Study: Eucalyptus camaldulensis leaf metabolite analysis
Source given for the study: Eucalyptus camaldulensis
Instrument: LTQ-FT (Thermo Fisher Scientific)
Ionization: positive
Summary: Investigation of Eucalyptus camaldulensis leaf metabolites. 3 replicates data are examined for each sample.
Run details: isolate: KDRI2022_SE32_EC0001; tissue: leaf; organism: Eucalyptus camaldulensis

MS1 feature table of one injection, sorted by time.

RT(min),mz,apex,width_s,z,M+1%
6.50,365.110,3.7e4,19,-,-
6.50,702.284,3.0e4,18,1,18
6.50,1386.503,3.0e4,16,1,63
6.50,264.072,2.8e4,10,-,-
6.50,702.255,2.6e4,12,1,30
6.50,1065.315,1.9e4,21,-,-
6.50,458.173,1.9e4,9,-,-
6.50,1044.311,1.8e4,14,1,57
6.53,235.181,7.5e4,8,1,22
6.53,707.188,6.6e4,18,1,20
6.53,704.215,4.6e4,11,2,57
6.53,723.197,4.2e4,20,1,34
6.53,1391.459,2.8e4,10,1,58
6.53,875.274,2.7e4,13,2,81
6.53,309.998,2.6e4,11,-,-
6.53,1046.333,2.6e4,11,2,71
6.53,1217.390,1.7e4,7,-,-
6.53,377.042,1.7e4,16,-,-
6.53,1044.356,1.5e4,13,-,-
6.53,623.215,1.5e4,12,-,-
6.53,1049.267,1.4e4,10,1,57
6.53,625.276,1.3e4,205,-,-
6.57,533.156,4.2e4,11,2,46
6.57,707.240,3.5e4,21,1,24
6.57,362.097,2.7e4,10,-,-
6.57,628.171,1.8e4,10,-,-
6.57,707.202,1.4e4,16,-,-
6.61,365.096,4.6e4,7,-,-
6.61,258.097,2.7e4,8,-,-
6.61,249.206,1.8e4,18,-,-
6.63,846.311,1.9e4,16,1,36
6.63,377.042,1.6e4,11,-,-
6.66,615.176,4.2e4,7,-,-
6.66,610.220,3.3e4,9,-,-
6.66,593.193,2.1e4,9,-,-
6.66,851.267,2.0e4,11,1,50
6.66,242.087,1.5e4,9,-,-
6.66,742.173,1.1e4,9,-,-
6.66,263.016,1.1e4,7,-,-
6.69,504.193,4.2e4,17,1,18
6.69,691.228,3.0e4,9,-,-
6.69,344.155,2.3e4,15,-,-
6.69,349.111,2.2e4,13,-,-
6.69,457.117,1.8e4,6,-,-
6.69,575.180,1.8e4,11,-,-
6.69,591.146,1.6e4,11,-,-
6.69,663.233,1.5e4,8,-,-
6.69,686.273,1.2e4,13,-,-
6.69,511.106,1.1e4,10,-,-
6.72,495.133,3.0e4,17,-,-
6.72,272.088,1.9e4,10,-,-
6.72,599.180,1.8e4,8,-,-
6.72,316.160,1.5e4,8,-,-
6.76,247.043,3.7e4,14,-,-
6.76,351.126,3.4e4,6,-,-
6.76,242.087,2.3e4,14,-,-
6.76,746.330,1.8e4,17,1,53
6.76,594.225,1.7e4,8,-,-
6.76,263.017,1.4e4,10,-,-
6.76,288.069,1.4e4,15,-,-
6.76,693.244,1.3e4,7,-,-
6.79,346.171,3.5e4,9,-,-
6.79,471.096,2.8e4,13,-,-
6.79,372.150,2.1e4,7,-,-
6.79,376.028,2.0e4,47,1,26
6.79,580.155,1.9e4,7,-,-
6.79,1101.700,1.6e4,49,-,-
6.82,330.140,1.8e4,15,-,-
6.85,235.181,6.8e4,6,-,-
6.85,441.122,2.1e4,10,-,-
6.87,379.039,1.9e4,62,-,-
6.87,271.188,1.5e4,13,-,-
6.90,335.095,1.5e4,19,-,-
6.92,765.290,6.4e4,5,-,-
6.92,291.124,4.8e4,8,-,-
6.92,309.998,3.5e4,39,1,26
6.92,291.133,3.2e4,8,-,-
6.92,810.401,1.5e4,46,-,-
6.92,266.233,1.2e4,28,-,-
6.95,497.131,7.2e4,7,-,-
6.95,513.122,7.1e4,7,-,-
6.95,492.176,7.0e4,7,-,-
6.95,790.274,4.3e4,7,-,-
6.95,475.151,3.0e4,7,-,-
6.95,316.107,2.2e4,20,-,-
6.98,659.201,3.9e4,7,-,-
7.01,1311.353,7.6e4,5,-,-
7.01,645.188,7.3e4,8,-,-
7.01,627.178,6.5e4,8,1,15
7.01,683.144,5.5e4,8,-,-
7.01,667.140,4.4e4,7,1,42
7.01,667.186,3.3e4,8,-,-
7.01,321.116,3.2e4,8,-,-
7.01,1307.401,3.1e4,5,-,-
7.01,323.098,2.6e4,7,-,-
7.01,663.197,1.6e4,6,-,-
7.04,277.103,6.6e4,6,-,-
7.04,624.235,4.8e4,8,1,45
7.04,607.209,4.1e4,10,-,-
7.04,989.262,4.0e4,5,-,-
7.04,316.161,2.2e4,12,-,-
7.04,622.220,1.9e4,8,-,-
7.04,286.129,1.6e4,10,-,-
7.04,1102.703,1.3e4,34,-,-
7.06,629.191,4.6e4,12,-,-
7.06,305.085,3.3e4,8,-,-
7.06,345.080,3.3e4,12,-,-
7.06,310.087,3.3e4,5,-,-
7.06,286.144,1.8e4,7,-,-
7.06,307.084,1.3e4,7,-,-
7.09,261.094,3.1e4,7,-,-
7.09,790.163,3.1e4,7,-,-
7.09,377.042,2.6e4,23,-,-
7.09,291.099,2.6e4,7,-,-
7.12,583.185,2.8e4,7,-,-
7.12,239.113,1.4e4,11,-,-
7.12,256.135,1.2e4,12,-,-
7.15,261.095,6.1e4,5,-,-
7.15,743.166,3.5e4,9,-,-
7.15,483.077,1.6e4,11,-,-
7.15,521.033,1.5e4,7,-,-
7.15,277.069,1.3e4,7,-,-
7.18,256.139,5.5e4,9,-,-
7.18,380.033,5.4e4,48,-,-
7.18,738.210,3.3e4,9,-,-
7.18,546.086,3.1e4,11,-,-
7.18,505.059,2.9e4,9,-,-
7.18,249.206,2.3e4,30,-,-
7.18,311.995,1.4e4,68,-,-
7.18,261.090,1.2e4,11,-,-
7.21,360.150,1.3e4,33,-,-
7.21,266.233,1.1e4,8,-,-
7.24,222.061,6.0e4,5,-,-
7.24,227.016,3.9e4,7,-,-
7.24,378.025,2.3e4,60,-,-
7.24,222.057,2.1e4,5,-,-
7.24,227.013,1.3e4,5,-,-
7.24,242.990,1.2e4,5,-,-
7.27,465.122,3.9e4,13,-,-
7.29,709.088,3.3e4,13,1,36
7.29,704.132,2.8e4,13,1,31
7.29,237.061,1.4e4,9,-,-
7.32,222.061,6.5e4,10,1,7
7.32,431.044,6.1e4,7,1,19
7.32,227.016,6.1e4,9,1,6
7.32,222.058,2.2e4,14,-,-
7.32,268.043,2.0e4,14,-,-
7.32,651.036,1.8e4,7,-,-
7.32,236.184,1.7e4,23,-,-
7.32,229.155,1.6e4,12,-,-
7.32,227.013,1.5e4,9,-,-
7.32,460.167,1.1e4,7,-,-
7.32,222.063,1.1e4,11,-,-
7.32,431.050,1.1e4,6,-,-
7.34,249.206,1.8e4,46,-,-
7.34,447.009,1.1e4,12,-,-
7.34,418.030,1.1e4,19,-,-
7.37,309.999,2.3e4,7,-,-
7.47,377.042,2.3e4,39,1,14
7.50,380.033,4.8e4,86,1,12
7.50,378.025,2.0e4,25,1,23
7.50,271.188,1.7e4,14,1,15
7.74,271.188,1.5e4,23,-,-
7.83,236.184,1.6e4,20,-,-
7.86,429.026,1.5e4,9,-,-
7.95,256.043,1.1e4,12,-,-
7.98,429.026,2.0e4,16,-,-
7.98,557.031,1.5e4,20,-,-
8.01,235.181,7.5e4,5,-,-
8.01,308.002,3.6e4,5,-,-
8.01,311.995,1.4e4,25,-,-
8.16,609.272,1.3e4,61,-,-
8.19,379.039,1.8e4,12,-,-
8.19,423.009,1.4e4,25,-,-
8.22,308.001,4.7e4,30,-,-
8.22,615.036,4.2e4,32,1,20
8.22,309.998,3.8e4,98,-,-
8.22,377.042,2.8e4,10,-,-
8.22,407.044,2.4e4,27,1,18
8.22,429.026,2.3e4,19,-,-
8.22,215.016,2.1e4,32,-,-
8.22,311.995,1.6e4,18,-,-
8.25,256.043,1.4e4,29,-,-
8.25,1119.729,1.2e4,138,-,-
8.31,235.177,3.2e4,109,-,-
8.31,376.028,2.5e4,248,-,-
8.31,378.025,2.0e4,34,-,-
8.31,610.259,1.2e4,116,-,-
8.42,377.042,2.5e4,14,-,-
8.42,667.170,2.3e4,43,1,49
8.42,271.188,1.6e4,9,-,-
8.45,662.215,3.8e4,36,1,23
8.45,497.148,1.6e4,21,-,-
8.51,378.025,2.1e4,33,-,-
8.51,215.016,1.2e4,11,-,-
8.54,271.188,1.5e4,13,-,-
8.57,236.184,1.3e4,13,-,-
8.73,235.181,6.0e4,7,-,-
8.73,308.002,3.1e4,7,1,13
8.73,379.039,1.5e4,25,-,-
8.76,380.032,3.5e4,16,-,-
8.76,377.042,1.6e4,11,-,-
8.91,308.001,4.4e4,20,1,13
9.00,235.181,6.6e4,7,1,21
9.00,309.999,2.9e4,7,1,16
9.15,308.001,3.7e4,6,1,8
9.22,271.189,1.3e4,13,-,-
9.43,1124.685,2.5e4,141,-,-
9.43,377.042,1.9e4,20,-,-
9.43,609.272,1.7e4,63,-,-
9.43,271.188,1.4e4,55,1,19
9.46,236.184,1.3e4,34,1,15
9.46,311.995,1.2e4,49,-,-
9.62,308.089,2.8e4,8,-,-
9.65,308.085,7.0e4,6,-,-
9.67,407.044,4.9e4,5,-,-
9.67,222.061,3.6e4,6,-,-
9.67,465.122,2.8e4,6,-,-
9.67,215.016,2.5e4,7,-,-
9.67,376.035,1.5e4,23,-,-
9.67,256.043,1.4e4,7,-,-
9.67,308.022,1.2e4,8,-,-
9.67,215.013,1.2e4,7,-,-
9.70,308.001,4.2e4,45,-,-
9.70,615.036,3.9e4,7,-,-
9.70,261.094,2.8e4,8,-,-
9.70,453.122,2.5e4,8,-,-
9.70,661.115,2.4e4,7,-,-
9.70,624.235,2.3e4,8,1,35
9.70,429.026,1.2e4,7,-,-
9.70,607.209,1.1e4,10,-,-
9.73,629.191,3.9e4,8,1,28
9.73,380.032,3.6e4,17,-,-
9.73,379.039,1.6e4,28,-,-
9.75,235.181,5.2e4,5,-,-
9.75,332.134,4.0e4,5,-,-
9.75,469.087,1.1e4,10,-,-
9.79,499.200,1.3e4,8,-,-
9.79,311.995,1.2e4,7,-,-
9.81,261.095,5.7e4,10,-,-
9.81,332.134,4.8e4,8,-,-
9.81,477.218,1.2e4,8,-,-
9.84,261.095,5.8e4,15,-,-
9.84,256.139,4.3e4,17,-,-
9.84,261.090,1.5e4,17,-,-
9.84,256.135,1.2e4,18,-,-
9.92,236.184,1.2e4,25,-,-
10.07,379.039,1.5e4,20,-,-
10.11,309.999,1.9e4,7,-,-
10.38,235.181,6.0e4,7,-,-
10.38,291.105,4.4e4,18,1,13
10.38,308.002,3.2e4,10,-,-
10.38,286.150,1.5e4,14,-,-
10.40,291.099,1.3e4,14,-,-
10.40,271.188,1.2e4,58,-,-
10.44,311.995,1.3e4,59,-,-
10.46,380.033,4.2e4,66,-,-
10.46,379.039,1.6e4,7,-,-
10.46,607.266,1.5e4,259,-,-
10.46,1119.729,1.1e4,51,1,31
10.50,377.042,2.2e4,20,-,-
10.50,249.206,1.1e4,58,-,-
10.59,235.181,6.1e4,7,1,21
10.93,236.184,1.2e4,34,-,-
10.96,271.189,1.1e4,11,1,25
11.05,546.086,2.0e4,21,1,26
11.08,235.181,6.4e4,8,-,-
11.08,308.002,3.4e4,8,-,-
11.08,505.060,2.6e4,21,1,18
11.11,500.104,5.1e4,23,1,26
11.24,308.002,2.3e4,9,-,-
11.37,376.028,1.8e4,48,-,-
11.46,249.206,1.2e4,35,-,-
11.49,271.188,1.4e4,39,1,19
11.52,309.999,2.1e4,7,-,-
11.55,235.181,6.6e4,9,1,20
11.58,609.271,1.1e4,11,-,-
11.61,235.181,7.4e4,44,-,-
11.61,539.159,1.4e4,143,-,-
11.67,235.181,7.6e4,17,-,-
11.67,380.033,4.5e4,42,-,-
11.67,308.002,3.1e4,12,-,-
11.67,379.039,1.6e4,36,-,-
11.70,311.995,1.3e4,37,-,-
11.78,275.110,3.1e4,15,-,-
11.87,309.999,2.3e4,12,-,-
11.92,500.104,5.3e4,14,1,17
11.92,379.039,2.1e4,50,-,-
11.92,483.078,1.4e4,14,-,-
11.92,534.204,1.4e4,112,-,-
11.92,664.152,1.3e4,7,-,-
11.95,546.086,2.2e4,16,-,-
11.95,271.188,1.2e4,33,-,-
11.98,307.994,1.2e4,31,-,-
12.01,308.001,4.7e4,29,-,-
12.01,378.025,2.0e4,197,-,-
12.19,235.181,6.7e4,22,-,-
12.19,380.033,4.3e4,74,-,-
12.19,235.177,2.5e4,33,-,-
12.19,377.042,2.1e4,116,-,-
12.19,609.272,1.6e4,147,-,-
12.28,261.095,2.4e4,9,-,-
12.31,420.187,2.6e4,9,-,-
12.34,309.999,1.7e4,7,-,-
12.34,432.151,1.1e4,9,-,-
12.41,308.002,3.2e4,9,-,-
12.50,235.181,6.0e4,5,-,-
12.50,810.902,1.6e4,222,-,-
12.50,673.066,1.4e4,50,-,-
12.50,532.188,1.3e4,18,-,-
12.50,537.143,1.2e4,18,1,26
12.56,275.110,1.1e4,14,-,-
12.65,378.025,2.0e4,28,-,-
12.65,378.031,1.2e4,71,-,-
12.70,517.177,4.4e4,10,1,25
12.70,539.139,1.8e4,10,1,21
12.70,561.141,1.7e4,10,-,-
12.70,601.130,1.2e4,12,-,-
12.70,534.184,1.2e4,10,1,28
12.70,298.579,1.1e4,12,-,-
12.73,709.182,6.3e4,21,1,37
12.73,704.226,6.2e4,21,1,30
12.73,539.169,1.3e4,8,-,-
12.73,704.191,1.2e4,16,-,-
12.76,311.995,1.2e4,61,-,-
12.79,709.146,1.1e4,21,-,-
12.82,668.110,3.1e4,48,1,23
13.00,270.155,1.4e4,11,-,-
13.00,271.188,1.3e4,61,-,-
13.03,275.110,3.3e4,11,-,-
13.21,383.145,2.5e4,20,-,-
13.24,380.032,4.0e4,18,-,-
13.24,671.202,1.6e4,14,-,-
13.24,311.995,1.3e4,14,-,-
13.24,666.246,1.1e4,13,-,-
13.27,553.262,1.1e4,20,-,-
13.33,378.025,2.2e4,47,-,-
13.33,810.401,1.7e4,191,-,-
13.33,271.188,1.1e4,20,-,-
13.39,335.131,4.1e4,14,-,-
13.48,311.995,1.5e4,14,-,-
13.51,355.064,1.3e4,8,-,-
13.54,235.181,6.1e4,7,1,24
13.54,335.124,1.1e4,23,-,-
13.56,377.042,2.2e4,21,-,-
13.59,311.995,1.3e4,24,-,-
13.65,308.001,4.4e4,78,-,-
13.68,235.181,7.6e4,67,-,-
13.68,376.028,2.5e4,117,-,-
13.68,378.031,1.1e4,104,-,-
13.71,221.092,1.1e4,7,-,-
13.74,668.110,7.0e4,13,1,20
13.74,235.181,5.9e4,8,-,-
13.74,673.066,3.3e4,13,1,28
13.74,668.080,1.3e4,13,1,24
13.78,383.145,4.2e4,11,1,13
13.81,271.188,1.1e4,31,-,-
13.84,275.110,3.7e4,9,-,-
13.84,236.184,1.4e4,30,-,-
13.84,821.408,1.1e4,126,-,-
13.87,270.155,1.4e4,9,-,-
13.90,671.202,2.0e4,12,-,-
13.90,666.246,1.2e4,9,-,-
13.93,235.181,5.6e4,8,-,-
13.93,807.067,1.2e4,12,-,-
13.96,802.112,1.9e4,13,1,35
13.96,330.176,1.3e4,9,-,-
14.01,335.124,2.2e4,13,1,15
14.01,335.135,1.4e4,11,-,-
14.06,820.123,1.6e4,27,-,-
14.09,271.188,1.1e4,27,-,-
14.11,235.181,6.0e4,8,-,-
14.14,399.126,1.2e4,7,-,-
14.24,235.181,6.2e4,7,1,17
14.27,235.177,2.7e4,37,-,-
14.27,286.126,1.4e4,6,-,-
14.32,402.197,2.3e4,7,-,-
14.35,235.181,6.0e4,7,1,18
14.35,407.153,2.5e4,11,-,-
14.38,402.198,3.5e4,7,-,-
14.38,275.110,1.6e4,9,-,-
14.41,353.146,4.2e4,9,1,11
14.44,262.605,1.9e4,17,-,-
14.48,353.138,2.1e4,13,2,28
14.48,286.120,1.5e4,10,-,-
14.48,467.195,1.3e4,13,-,-
14.48,529.191,1.1e4,17,-,-
14.52,575.760,7.3e4,9,2,43
14.52,286.127,7.0e4,13,-,-
14.52,686.314,4.0e4,9,2,64
14.52,245.100,3.3e4,13,-,-
14.52,240.145,2.4e4,13,-,-
14.52,445.229,2.0e4,12,-,-
14.52,456.214,1.5e4,11,-,-
14.52,489.193,1.4e4,13,-,-
14.56,529.181,7.1e4,17,1,26
14.56,319.101,1.9e4,10,-,-
14.56,313.087,1.9e4,19,-,-
14.56,501.203,1.8e4,10,-,-
14.56,314.145,1.7e4,12,-,-
